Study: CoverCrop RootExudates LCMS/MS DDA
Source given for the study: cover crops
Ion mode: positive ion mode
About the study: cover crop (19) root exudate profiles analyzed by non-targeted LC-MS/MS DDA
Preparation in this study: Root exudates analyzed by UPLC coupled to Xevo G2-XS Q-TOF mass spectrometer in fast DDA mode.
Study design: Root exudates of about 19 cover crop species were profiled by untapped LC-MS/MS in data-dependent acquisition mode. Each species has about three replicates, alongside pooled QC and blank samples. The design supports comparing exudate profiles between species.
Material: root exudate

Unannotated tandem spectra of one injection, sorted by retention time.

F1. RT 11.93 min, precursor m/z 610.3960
283.260:999 283.279:338 255.231:168 305.105:148 229.091:138 451.391:118 577.478:118 192.090:105 353.369:92 426.203:89 103.078:82 371.108:82 594.251:82 175.155:79 355.066:79 516.002:79 335.178:76 440.259:76

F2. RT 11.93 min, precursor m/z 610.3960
283.263:999 283.278:280 284.263:140 610.398:123 311.299:83 177.120:56 255.233:55 569.369:54 265.152:46

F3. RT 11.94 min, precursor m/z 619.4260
619.420:999 583.908:174 563.514:127 597.895:121 515.348:119 95.091:99 181.130:91 310.324:91 583.886:91 546.277:83 421.177:74 177.165:72 311.290:72 343.310:72 133.086:69 578.342:69 184.993:66 219.172:66

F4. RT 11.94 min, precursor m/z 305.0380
208.113:999 191.085:883 221.123:616 259.245:616 291.113:533 257.142:466 222.126:400 249.145:400 261.148:383 289.159:350 69.069:333 145.053:333 250.119:333 263.155:333 263.171:333 278.151:333 222.781:316 265.164:316

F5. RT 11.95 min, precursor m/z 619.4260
364.234:999 440.253:951 393.300:822 548.476:580 487.285:548 583.898:532 461.359:467 507.141:467 562.848:451 552.678:403 95.091:387 113.059:387 591.320:387 561.426:371 283.137:354 498.412:354 559.387:354 559.431:354

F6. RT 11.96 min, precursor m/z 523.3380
523.333:999 353.239:867 483.340:623 483.367:573 353.218:463 183.099:382 335.215:354 454.278:345 406.360:320 206.953:312 95.086:278 293.016:278 482.136:278 495.302:261 465.239:244 381.276:227 211.132:219 335.985:219

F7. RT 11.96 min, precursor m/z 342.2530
260.199:999 301.074:241 302.075:157 69.076:146 301.085:112 256.199:99 261.205:93 116.055:86 158.098:65 175.102:65 158.026:62 135.098:52 204.169:52 325.257:52 198.018:47 183.115:45 324.248:45 188.944:43

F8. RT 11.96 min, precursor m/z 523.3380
483.338:999 353.228:931 353.218:269 367.252:261 484.365:237 110.097:231 139.042:218 206.892:216 402.211:212 226.148:206 218.043:188 321.250:170 336.211:170 205.099:158 336.233:158 263.064:146 487.373:146 166.013:134

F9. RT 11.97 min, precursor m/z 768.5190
768.525:999 729.853:85 723.573:54 533.341:42 280.907:33 446.151:31 582.452:26 726.431:24 488.229:23 542.291:23 622.423:22 668.448:22 221.195:21 233.180:21 484.331:21 726.741:21 728.927:21 313.364:20

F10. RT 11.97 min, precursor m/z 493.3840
99.081:999 333.348:999 203.151:768 340.943:717 368.186:692 448.307:615 472.274:615 454.234:589 448.324:564 147.052:538 223.089:538 260.135:538 406.409:538 295.160:512 321.174:512 342.240:512 423.938:512 125.094:487

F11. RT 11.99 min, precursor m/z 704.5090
563.506:999 564.520:358 563.539:72 564.493:68 467.155:66 244.180:42

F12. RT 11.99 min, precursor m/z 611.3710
611.380:999 283.268:123 311.312:113 455.370:113 355.082:109 239.157:89 145.099:81 588.351:79 540.293:76 325.166:74 467.006:72 169.099:62 259.085:62 397.162:62 540.471:62 594.279:54 274.259:52 283.235:52

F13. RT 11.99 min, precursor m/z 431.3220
159.125:999 237.010:687 343.120:666 149.027:603 139.029:562 415.034:541 134.106:520 194.957:520 261.248:520 243.010:500 273.254:500 357.336:458 215.145:437 305.084:437 391.207:437 135.116:416 294.010:416 205.160:396

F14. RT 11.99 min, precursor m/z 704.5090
563.505:999 564.507:369 652.050:67

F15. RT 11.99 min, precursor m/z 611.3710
283.259:999 524.108:821 104.105:452 164.936:397 395.235:383 578.374:383 137.143:370 427.396:370 448.215:370 307.833:328 441.254:301 487.322:301 565.167:287 133.083:274 247.203:274 267.094:274 284.268:274 297.335:274

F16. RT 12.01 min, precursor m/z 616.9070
350.248:999 329.184:505 415.195:494 560.392:453 583.378:422 207.061:329 583.897:309 227.760:299 270.988:288 530.975:288 131.073:257 595.368:257 319.987:247 336.341:237 571.392:237 437.333:227 589.289:227 582.492:216

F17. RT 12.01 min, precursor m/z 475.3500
315.151:999 475.347:601 369.844:514 367.200:500 179.144:442 395.193:442 417.274:400 458.322:400 367.183:385 434.331:385 435.291:371 373.210:343 414.385:343 417.323:328 97.101:300 162.132:300 189.133:300 279.091:300

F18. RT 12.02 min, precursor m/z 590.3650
590.371:999 117.096:797 233.201:785 342.065:392 491.364:357 555.314:345 81.067:321 389.274:321 253.045:309 400.419:285 407.228:285 502.452:285 105.059:262 175.069:262 249.083:262 361.220:262 545.312:262 555.583:262

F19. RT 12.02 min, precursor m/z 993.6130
993.622:999 947.333:152 280.123:81 690.219:81 303.094:78 813.009:78 946.489:78 375.008:68 748.251:68 235.173:65 591.276:65 954.204:65 391.012:62 454.113:62 581.261:62 616.379:62 977.362:62 611.212:58

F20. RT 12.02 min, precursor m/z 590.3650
405.246:999 459.272:666 153.130:638 155.110:555 451.331:555 366.252:527 440.273:513 459.361:486 576.041:458 398.345:416 477.292:416 544.376:389 550.281:389 307.203:375 503.450:375 572.284:375 284.214:361 117.094:347

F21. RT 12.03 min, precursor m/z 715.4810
353.122:999 601.267:641 697.476:485 575.492:469 632.067:418 603.367:373 575.517:372 670.322:336 407.299:306 422.394:268 101.117:246 486.876:194 258.236:186 300.125:186 189.090:179 444.844:179 471.212:179 505.312:179

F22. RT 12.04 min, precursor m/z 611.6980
611.701:999 531.398:737 249.149:609 225.160:593 259.075:529 231.098:497 100.077:433 283.264:433 593.040:433 577.495:417 594.470:401 413.258:385 566.362:385 207.075:369 466.505:369 191.074:353 192.111:353 387.226:337

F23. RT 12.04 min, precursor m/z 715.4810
575.511:999 345.228:359 575.482:297 575.529:268 697.562:262 517.448:255 574.496:234 547.319:221 672.490:200 164.010:193 658.403:193 237.222:186 399.222:179 403.172:179 413.357:179 407.335:172 683.702:172 359.204:165

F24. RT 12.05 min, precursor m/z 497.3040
205.196:999 497.298:911 457.276:728 131.106:685 399.198:628 109.100:542 467.235:514 165.093:500 206.138:457 360.326:442 457.340:442 439.304:428 69.071:371 151.008:371 280.851:371 420.342:357 272.209:328 136.078:314

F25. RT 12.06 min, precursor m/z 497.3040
273.108:999 445.410:833 156.994:737 462.353:618 130.068:571 457.329:523 462.402:523 88.042:476 189.166:476 436.343:476 462.262:476 439.303:452 207.925:428 224.057:428

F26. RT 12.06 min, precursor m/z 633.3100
375.130:999 573.413:949 507.364:849 376.214:583 344.907:549 548.363:549 563.722:516 244.839:483 560.404:483 218.928:449 359.263:449 98.981:433 571.302:416 360.144:399 584.375:399 611.819:399 291.225:383 359.079:383

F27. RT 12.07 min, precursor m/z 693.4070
552.502:999 693.414:326 309.293:264 551.494:220 552.527:205 545.269:166 309.281:159 553.521:139 550.485:136 149.124:112 578.235:112 594.196:112 451.657:105 547.874:105 269.141:98 175.063:95 281.249:95 512.288:95

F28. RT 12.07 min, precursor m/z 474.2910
362.192:999 363.194:352 433.280:144 418.249:141 306.135:98 251.080:89 457.360:81 250.060:70 157.036:56 219.054:48 91.058:47 331.225:47 403.357:47 404.321:47 201.174:44 264.789:41

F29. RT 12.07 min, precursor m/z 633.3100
605.397:999 530.172:935 505.582:701 624.953:638 573.862:616 278.105:574 334.220:574 477.303:531 612.070:510 226.239:489 367.152:489 593.353:489 262.085:468 349.207:468 592.473:468 511.283:446 322.903:425 383.175:425

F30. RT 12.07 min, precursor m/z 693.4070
551.497:999 552.507:836 309.285:828 146.104:666 309.272:640 310.289:576 552.490:500 407.316:461 594.231:448 354.847:422 313.275:410 578.093:397 675.409:397 285.140:384 412.834:371 552.529:359 561.385:359 292.193:346

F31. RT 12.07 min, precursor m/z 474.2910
362.187:999 418.247:597 418.266:591 362.206:366 245.128:346 306.128:270 363.206:252 213.095:233 387.352:233 433.244:233 447.275:233 420.350:220 283.137:201 377.228:201 434.350:189 363.188:185 415.316:176 158.023:170

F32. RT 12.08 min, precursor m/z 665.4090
665.419:999 524.475:197 523.474:73 525.499:62 409.170:51 169.051:37 139.038:33 283.274:31 519.382:31 331.222:28 625.114:27 173.122:26 269.257:25 263.132:23 492.355:22 552.344:22 268.131:21 349.259:20

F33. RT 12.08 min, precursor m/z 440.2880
246.183:999 384.247:967 399.267:859 315.163:771 246.192:632 244.170:539 245.182:514 399.293:505 95.089:428 324.105:379 405.286:367 397.379:318 272.201:294 329.281:294 341.014:294 379.320:294 400.272:294 200.036:257

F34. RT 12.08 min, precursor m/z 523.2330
221.239:999 348.329:917 95.086:856 363.249:856 463.302:856 477.327:856 365.259:673 365.275:632 286.305:612 165.033:591 239.115:530 142.989:510 149.131:510 209.150:510 464.300:510 367.183:489 163.057:469 480.713:469

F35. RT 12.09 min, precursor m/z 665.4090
524.475:999 525.497:241 523.472:193 283.263:141 491.355:130 477.316:116 525.481:107 217.105:99 505.366:99 227.137:94 648.625:91 556.421:88 239.241:77 582.049:77 140.070:75 191.133:75 327.172:69 368.125:69

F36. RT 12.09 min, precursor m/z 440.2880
394.318:999 86.956:497 245.186:447 384.250:437 412.369:397 199.071:391 422.309:379 316.731:286 399.199:251 201.112:245 286.853:245 245.172:222 261.126:187 422.325:170 397.369:169 109.100:158 125.102:158 250.153:158

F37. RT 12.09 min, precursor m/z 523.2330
482.268:999 470.427:800 183.067:600 358.041:600 463.309:542 268.310:528 139.099:457 125.132:414 341.086:414 505.405:400 199.129:386 111.113:371 122.074:357 464.316:357 421.262:343 422.217:343 391.091:328 211.209:314

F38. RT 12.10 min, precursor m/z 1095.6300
1089.100:999 995.857:592 716.459:474 1078.398:474 274.995:457 1015.113:406 1090.590:406 886.466:389 988.455:389 768.492:372 668.563:339 718.700:339 1056.950:339 565.325:322 1050.342:322 669.605:305 693.519:305 725.247:305

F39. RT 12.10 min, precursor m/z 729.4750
589.526:999 589.556:146 164.010:126 590.542:93 486.285:91 250.907:80 453.192:80 399.971:77 589.491:77 389.213:74 590.526:74 584.355:69 670.306:69 672.430:69 179.981:63 329.081:58 545.284:58 550.485:58

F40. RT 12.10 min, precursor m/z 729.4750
589.523:999 167.123:108 201.118:67 314.191:65 351.170:65 643.247:62 416.178:58 567.421:56 550.479:55 342.079:51 666.226:51 337.223:49 452.338:46 640.376:46 282.235:44 277.198:42 667.566:41

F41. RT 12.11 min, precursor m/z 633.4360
433.680:999 268.202:569 167.110:558 461.376:465 476.351:430 594.349:418 402.140:395 558.262:383 203.186:360 252.090:360 345.151:348 559.404:348 283.272:337 155.089:314 293.173:302 349.229:302 287.124:290 611.422:279

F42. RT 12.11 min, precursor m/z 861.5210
732.752:999 713.921:886 762.528:749 179.073:681 651.405:681 685.392:681 853.854:590 459.816:522 786.333:522 788.549:522 820.934:522 732.493:500 700.094:477 793.373:477 816.474:477 328.759:454 615.350:454 689.358:454

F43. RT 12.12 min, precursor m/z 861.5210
725.815:999 407.300:888 844.554:688 760.496:599 783.219:599 131.057:577 413.164:577 725.546:577 424.276:555 539.241:555 647.476:555 749.257:555 313.158:533 816.188:488 842.281:466 249.165:444 472.163:444 521.174:444

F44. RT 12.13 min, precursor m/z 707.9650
707.973:999 116.078:32 452.212:29 612.674:26 671.321:26 413.315:23 451.271:23 175.097:22 196.140:22 237.117:21 349.270:21 466.786:21 678.455:21 282.052:20 675.397:20 567.531:19 313.156:19 433.330:19

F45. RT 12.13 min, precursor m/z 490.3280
449.203:999 279.096:491 449.291:429 135.124:399 147.046:399 234.105:378 208.040:348 450.181:337 291.096:307 387.362:307 313.272:296 202.125:286 248.167:245 367.796:245 450.213:245 450.282:225 241.214:215 249.077:215

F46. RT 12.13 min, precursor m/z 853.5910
853.591:999 708.468:151 233.127:128 296.852:92 847.503:78 281.054:75 373.105:70 409.249:67 502.074:67 601.826:67 662.771:67 665.884:67 384.953:64 719.367:64 654.269:61 734.472:61 736.468:61 503.445:59

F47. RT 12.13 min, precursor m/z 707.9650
707.974:999 650.442:76 289.185:73 448.230:70 680.433:66 566.531:52 227.151:37 561.376:37 611.508:35 259.179:34 438.313:32 672.964:29 211.132:28 117.097:27 338.884:27 690.664:27 367.201:26 672.938:26

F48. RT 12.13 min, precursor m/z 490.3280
300.236:999 449.293:514 181.085:455 449.225:425 178.091:406 218.989:287 372.103:287 400.373:277 239.164:267 420.336:257 132.857:237 462.371:237 472.355:237 284.172:218 288.169:218 358.267:218 449.373:218 461.341:218

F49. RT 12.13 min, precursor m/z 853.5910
853.588:999 845.810:132 724.455:119 239.128:96 825.029:96 725.185:93 813.415:85 694.459:75 533.220:70 261.202:62 540.328:62 671.277:62 123.030:59 694.939:59 809.369:59 830.787:57 372.098:54 472.247:54

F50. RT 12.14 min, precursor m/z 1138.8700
1068.800:999 1138.885:945 233.181:858 891.612:678 694.933:553 1098.257:482 603.015:446 734.194:446 175.130:428 1122.836:428 522.167:410 984.309:410 1066.608:375 995.581:357 1021.592:357 231.146:339 233.172:339 291.222:339

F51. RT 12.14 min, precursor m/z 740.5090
740.515:999 599.487:245 164.006:193 538.412:87 577.519:84 404.219:80 368.827:73 429.125:64 551.216:64 326.171:60 371.932:60 599.529:60 343.179:58 295.161:55 697.475:55 698.491:55 171.135:53 424.759:53

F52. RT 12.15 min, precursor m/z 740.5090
600.503:999 599.492:966 725.765:852 164.008:802 577.522:737 698.490:737 374.292:671 430.243:671 109.107:639 461.300:557 699.280:557 593.294:524 566.570:475 599.522:475 592.882:459 680.959:459 446.226:442 121.066:393

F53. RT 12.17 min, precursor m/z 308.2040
155.090:999 150.005:833 293.203:816 111.085:749 237.039:733 110.106:699 197.141:616 248.202:449 159.115:433 197.125:416 251.172:416 166.067:399 182.090:399 157.102:383 82.079:350 98.984:350 236.103:350 109.103:333

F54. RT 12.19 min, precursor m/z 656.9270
628.400:999 559.403:847 133.089:677 451.356:576 571.492:559 583.416:525 385.288:508 597.385:491 207.096:457 607.392:457 219.096:423 226.237:423 382.239:423 407.292:423 378.155:407 448.302:407 560.832:407 621.314:407

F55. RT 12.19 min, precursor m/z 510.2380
469.330:999 394.187:604 467.310:546 278.216:523 311.117:465 428.185:441 470.344:395 265.115:384 185.120:360 436.190:349 224.948:337 492.406:302 341.290:279 133.090:267 124.121:244 413.236:244 269.091:232 284.191:232

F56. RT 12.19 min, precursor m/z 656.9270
187.122:999 541.401:721 117.092:652 313.740:569 245.229:458 209.032:388 243.094:375 628.416:375 89.064:361 191.081:333 521.579:319 183.211:305 292.792:305 502.397:305 597.422:305 622.290:305 113.111:291 215.053:291

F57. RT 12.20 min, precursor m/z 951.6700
951.667:999 687.879:46 837.415:38 653.169:37 715.233:37 906.364:35 914.445:35 709.283:33 854.249:33 911.463:33

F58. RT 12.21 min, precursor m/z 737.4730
379.129:999 440.169:638 707.468:624 695.464:610 548.536:569 597.488:554 617.445:513 707.790:458 195.106:430 277.210:388 456.084:388 553.355:374 709.485:374 539.209:360 595.725:360 595.925:360 235.114:347 382.308:347

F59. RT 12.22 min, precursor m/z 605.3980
605.401:999 562.882:616 222.157:315 479.169:308 543.377:294 311.294:273 175.142:217 107.969:203 563.384:189 491.373:182 283.839:168 415.326:168 491.011:161 564.461:154 529.402:147 184.175:140 486.195:140 559.447:140

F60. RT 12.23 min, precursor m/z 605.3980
466.262:999 451.428:775 586.044:754 401.785:734 518.390:673 215.163:612 479.335:612 597.277:591 137.131:571 147.112:551 328.017:551 496.345:530 233.079:510 193.078:489 430.375:489 189.122:469 254.081:469 263.092:469

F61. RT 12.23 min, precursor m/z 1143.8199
1115.009:999 801.451:671 1053.379:485 773.329:457 571.377:442 147.109:385 855.035:385 912.355:371 1070.875:371 620.191:357 734.459:357 1109.293:357 1046.369:343 576.371:328 758.153:314 1012.557:285 1114.810:285 1104.085:271

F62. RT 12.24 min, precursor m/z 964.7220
111.123:999 947.728:544 948.695:536 751.389:488 177.114:272 800.544:264 397.239:232 884.241:200 904.288:200 947.678:200 523.354:192 728.537:192 175.094:168 163.147:160 386.101:160 669.755:160 349.268:152 443.282:152

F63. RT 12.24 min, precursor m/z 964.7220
964.719:999 792.707:90 924.991:80 877.223:75 948.686:73 703.475:64 525.069:60 309.197:49 499.097:48 268.082:46 111.117:44 131.068:44 940.342:42 947.674:42 947.706:42 309.183:38 436.246:38 609.693:38

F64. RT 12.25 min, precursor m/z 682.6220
311.294:999 682.612:696 297.284:555 298.287:545 585.494:297 297.272:181 400.226:164 297.293:156 312.310:143 216.130:126 139.112:108 579.336:105 83.090:101 369.136:101 563.505:101 656.365:101 624.376:94 650.410:94

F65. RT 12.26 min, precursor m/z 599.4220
554.331:999 133.086:833 325.153:833 559.322:812 311.933:708 481.345:645 483.327:625 581.493:583 181.089:562 592.249:541 191.148:520 311.200:520 336.920:500 393.144:500 537.307:500 538.265:479 221.093:458 351.166:458

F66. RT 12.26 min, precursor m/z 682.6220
311.291:999 297.274:975 312.301:193 637.522:186 175.142:149 506.890:110 541.493:110 487.961:106 654.772:103 550.509:100 585.410:100 637.606:93 169.124:86 665.222:86 508.850:83 355.074:80 524.112:80 283.274:76

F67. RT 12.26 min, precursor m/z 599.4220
123.036:999 599.413:483 580.583:451 351.164:336 455.047:279 577.361:270 431.304:238 559.320:238 476.379:221 388.208:213 107.086:205 206.077:205 259.099:205 528.391:205 432.202:197 516.285:197 559.360:197 301.193:180

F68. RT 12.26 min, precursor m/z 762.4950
722.339:999 179.103:645 217.178:630 748.034:584 180.138:507 593.303:430 642.282:415 308.211:400 419.181:384 251.118:369 434.168:369 746.476:369 497.289:353 655.341:338 276.091:323 718.304:323 727.417:323 744.504:323

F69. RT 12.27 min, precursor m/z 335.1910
259.244:999 139.147:689 276.176:672 277.179:672 302.139:654 295.228:637 81.074:569 93.076:569 236.125:534 195.117:465 205.197:465 123.119:414 151.148:414 81.068:388 254.257:379 105.072:362 111.121:362 135.038:362

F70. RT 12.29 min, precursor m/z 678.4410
678.439:999 537.471:112 537.506:109 340.227:103 632.486:103 618.569:83 465.342:79 475.074:72 117.053:66 558.450:66 568.381:66 518.481:57 238.145:53 245.107:53 484.337:53 661.133:53 319.261:51 666.548:48

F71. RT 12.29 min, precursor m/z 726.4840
586.513:999 683.441:942 684.478:788 230.256:634 344.133:596 690.447:596 178.102:577 271.211:577 259.172:538 428.247:480 187.108:461 338.243:461 555.908:461 672.564:461 472.412:442 224.126:423 299.132:423 600.398:423

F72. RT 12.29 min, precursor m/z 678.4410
678.451:999 171.121:133 578.963:114 520.318:101 568.398:96 538.506:87 548.328:82 256.227:80 183.068:69 507.383:66 637.368:66 492.025:62 321.249:59 332.950:59 516.482:59 581.106:59 391.169:57 115.078:55

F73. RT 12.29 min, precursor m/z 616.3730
193.122:999 248.083:407 101.065:379 589.289:369 592.387:360 559.344:350 295.320:312 598.597:303 504.403:284 147.099:275 346.794:265 572.414:265 324.323:246 186.110:237 366.250:227 484.421:227 485.171:218 415.256:199

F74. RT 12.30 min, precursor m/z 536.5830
273.091:999 381.256:874 321.104:785 331.083:785 477.222:642 491.444:607 449.277:553 192.039:535 476.382:500 496.300:500 393.275:482 400.332:464 321.215:446 518.425:446 109.106:428 495.291:410 405.246:392 266.177:375
